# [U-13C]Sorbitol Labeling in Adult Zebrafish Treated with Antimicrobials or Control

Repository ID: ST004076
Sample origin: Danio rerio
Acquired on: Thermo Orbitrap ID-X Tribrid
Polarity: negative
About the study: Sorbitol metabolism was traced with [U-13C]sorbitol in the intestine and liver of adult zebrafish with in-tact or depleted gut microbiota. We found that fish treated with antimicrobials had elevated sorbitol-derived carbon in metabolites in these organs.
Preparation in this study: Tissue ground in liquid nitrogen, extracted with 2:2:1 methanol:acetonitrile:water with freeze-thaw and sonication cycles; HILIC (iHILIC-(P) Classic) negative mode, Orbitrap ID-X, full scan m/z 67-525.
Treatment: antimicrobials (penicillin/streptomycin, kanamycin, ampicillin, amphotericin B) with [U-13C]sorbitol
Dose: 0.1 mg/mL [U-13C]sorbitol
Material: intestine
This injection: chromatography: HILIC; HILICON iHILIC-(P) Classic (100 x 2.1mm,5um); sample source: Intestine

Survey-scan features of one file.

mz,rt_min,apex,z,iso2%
87.045,2.23,4.0e3,-,-
151.043,2.24,6.3e4,-,-
129.092,2.24,1.3e4,-,-
119.039,2.24,9.8e3,-,-
480.264,2.24,7.3e3,-,-
372.149,2.24,6.6e3,-,-
182.988,2.24,1.4e5,-,-
269.041,2.24,1.1e5,-,-
311.168,2.24,6.9e4,-,-
117.929,2.24,2.5e4,-,-
179.046,2.24,2.0e4,-,-
295.191,2.24,9.5e3,-,-
101.025,2.24,8.1e3,-,-
211.097,2.24,8.0e3,-,-
194.045,2.24,7.9e3,-,-
217.119,2.24,7.7e3,-,-
139.007,2.24,7.5e3,-,-
332.182,2.24,6.3e3,-,-
147.066,2.24,5.2e3,-,-
79.957,2.24,5.0e3,-,-
127.015,2.24,4.0e3,-,-
297.153,2.25,3.3e4,-,-
337.152,2.25,1.7e4,-,-
102.056,2.25,8.8e3,-,-
349.115,2.25,4.1e3,-,-
799.596,2.26,2.5e4,1,-
153.473,2.26,2.3e4,-,-
236.096,2.26,1.4e4,-,-
111.020,2.26,9.1e3,-,-
307.166,2.26,7.9e3,-,-
379.060,2.26,7.4e3,-,-
422.258,2.26,7.4e3,-,-
748.988,2.26,6.9e3,-,-
371.172,2.26,6.2e3,-,-
621.401,2.27,3.4e4,1,-
145.050,2.27,2.6e4,-,-
762.584,2.27,2.2e4,-,-
189.088,2.27,1.3e4,-,-
441.214,2.27,1.2e4,-,-
404.211,2.27,1.2e4,-,-
294.138,2.27,1.2e4,-,-
277.122,2.27,1.1e4,-,-
384.148,2.27,1.1e4,-,-
187.134,2.27,8.1e3,-,-
539.324,2.27,8.5e4,-,-
458.222,2.27,6.9e4,-,-
386.164,2.27,5.9e4,-,-
296.096,2.32,7.4e4,-,-
202.079,2.32,2.0e4,-,-
143.071,2.33,7.4e4,-,-
233.030,2.33,5.6e4,-,-
524.278,2.33,4.6e4,-,-
230.029,2.33,3.6e4,-,-
131.071,2.33,3.5e4,-,-
173.082,2.33,3.0e4,-,-
356.103,2.33,1.2e5,1,-
177.040,2.33,6.1e4,-,-
283.108,2.33,5.2e4,-,-
301.104,2.33,4.6e4,-,-
296.082,2.33,2.5e4,-,-
189.113,2.33,2.3e4,-,-
99.009,2.33,1.8e4,-,-
193.108,2.33,1.7e4,-,-
166.051,2.33,1.6e4,-,-
262.010,2.34,2.8e4,-,-
297.170,2.34,1.5e4,-,-
263.003,2.34,1.3e4,-,-
359.092,2.34,1.3e4,-,-
250.093,2.34,1.1e4,-,-
240.122,2.34,8.8e3,-,-
344.219,2.34,7.4e3,-,-
163.076,2.34,6.9e3,-,-
151.043,2.35,1.3e4,-,-
281.248,2.35,1.2e4,-,-
149.024,2.35,1.2e4,-,-
127.897,2.35,1.1e4,-,-
368.280,2.35,9.6e3,-,-
504.311,2.35,9.5e3,-,-
159.030,2.35,8.0e3,-,-
237.124,2.35,6.9e3,-,-
125.036,2.35,6.0e3,-,-
175.072,2.35,5.0e3,-,-
283.264,2.35,3.4e4,1,-
208.064,2.35,3.0e4,-,-
248.973,2.35,1.6e4,-,-
171.102,2.35,1.4e4,-,-
261.128,2.35,1.4e4,-,-
146.024,2.35,1.3e4,-,-
319.122,2.35,1.2e4,-,-
147.012,2.35,1.2e4,-,-
227.129,2.35,8.6e3,-,-
175.097,2.35,8.3e3,-,-
295.191,2.35,8.0e3,-,-
311.169,2.35,6.6e3,-,-
162.023,2.35,5.6e3,-,-
278.070,2.35,5.2e3,-,-
124.051,2.35,5.1e3,-,-
510.285,2.35,4.5e3,-,-
613.303,2.36,1.9e4,1,-
263.140,2.36,1.8e4,-,-
411.098,2.36,1.4e4,-,-
171.139,2.36,9.5e3,-,-
262.112,2.36,9.5e3,-,-
192.981,2.36,9.0e3,-,-
270.125,2.36,8.2e3,-,-
294.179,2.36,7.1e3,-,-
571.289,2.36,7.0e3,-,-
155.071,2.36,4.5e3,-,-
205.108,2.36,4.5e3,-,-
496.268,2.37,2.6e4,1,-
327.233,2.37,1.3e4,-,-
132.868,2.37,1.2e4,-,-
356.171,2.37,1.1e4,-,-
227.092,2.37,8.3e3,-,-
361.132,2.37,7.4e3,-,-
201.113,2.37,7.2e3,-,-
465.250,2.37,6.0e3,-,-
274.112,2.37,5.1e3,-,-
159.102,2.37,2.8e4,-,-
532.279,2.37,2.5e4,-,-
532.284,2.37,2.5e4,-,-
145.014,2.37,2.1e4,-,-
380.139,2.37,1.2e4,-,-
280.086,2.37,9.2e3,-,-
464.248,2.37,7.9e3,-,-
521.276,2.37,6.9e3,-,-
271.155,2.37,6.5e3,-,-
186.085,2.37,6.4e3,-,-
396.348,2.37,4.0e3,-,-
180.033,2.38,5.3e4,-,-
165.055,2.38,1.3e4,-,-
200.129,2.38,7.3e3,-,-
350.109,2.38,6.8e3,-,-
161.045,2.38,5.4e3,-,-
127.015,2.38,5.0e3,-,-
265.094,2.38,4.8e3,-,-
115.040,2.39,3.8e4,-,-
364.188,2.39,1.3e4,-,-
101.061,2.39,9.7e3,-,-
412.216,2.39,8.4e3,-,-
214.018,2.39,5.6e3,-,-
270.101,2.40,1.5e4,-,-
243.009,2.40,1.2e4,-,-
206.082,2.40,7.7e3,-,-
272.059,2.40,5.9e3,-,-
145.050,2.40,3.4e4,-,-
233.154,2.40,6.5e3,-,-
343.212,2.40,4.7e3,-,-
330.203,2.41,1.8e4,-,-
335.037,2.41,8.3e3,-,-
101.061,2.41,7.7e3,-,-
382.190,2.41,6.1e3,-,-
348.112,2.41,5.5e3,-,-
199.170,2.41,4.5e3,-,-
169.098,2.41,4.1e3,-,-
463.233,2.42,2.5e4,1,-
134.866,2.42,6.6e3,-,-
322.133,2.42,5.7e3,-,-
117.019,2.42,5.2e3,-,-
230.159,2.42,4.2e3,-,-
434.200,2.42,4.1e3,-,-
417.322,2.43,1.4e4,1,-
314.208,2.43,9.7e3,-,-
596.287,2.43,5.9e3,-,-
205.087,2.43,5.6e3,-,-
232.028,2.43,7.5e3,-,-
210.040,2.43,4.5e3,-,-
531.310,2.44,4.2e4,-,-
515.305,2.44,2.2e4,-,-
247.028,2.44,1.1e4,-,-
99.009,2.44,9.4e3,-,-
229.155,2.45,3.7e4,-,-
171.066,2.45,1.5e4,-,-
141.019,2.45,9.0e3,-,-
220.028,2.45,6.6e3,-,-
128.573,2.45,5.5e3,-,-
348.193,2.45,4.6e3,-,-
147.030,2.46,4.8e3,-,-
286.177,2.46,4.6e3,-,-
308.100,2.46,4.4e3,-,-
85.029,2.47,9.6e4,-,-
193.087,2.47,7.5e4,1,-
281.575,2.47,2.6e4,2,-
172.098,2.47,1.5e4,-,-
225.069,2.47,9.4e3,-,-
386.201,2.47,4.4e3,-,-
236.059,2.47,4.4e3,-,-
88.004,2.47,4.4e3,-,-
507.260,2.47,1.2e4,1,-
564.157,2.47,1.1e4,1,-
405.094,2.47,4.6e3,-,-
156.001,2.48,7.1e3,-,-
300.054,2.49,1.4e4,1,-
407.101,2.49,1.3e4,1,-
519.260,2.49,8.6e3,1,-
217.017,2.50,2.3e4,-,-
96.970,2.50,4.4e3,-,-
316.166,2.51,7.6e3,-,-
157.123,2.52,6.2e4,-,-
407.280,2.52,2.8e4,1,-
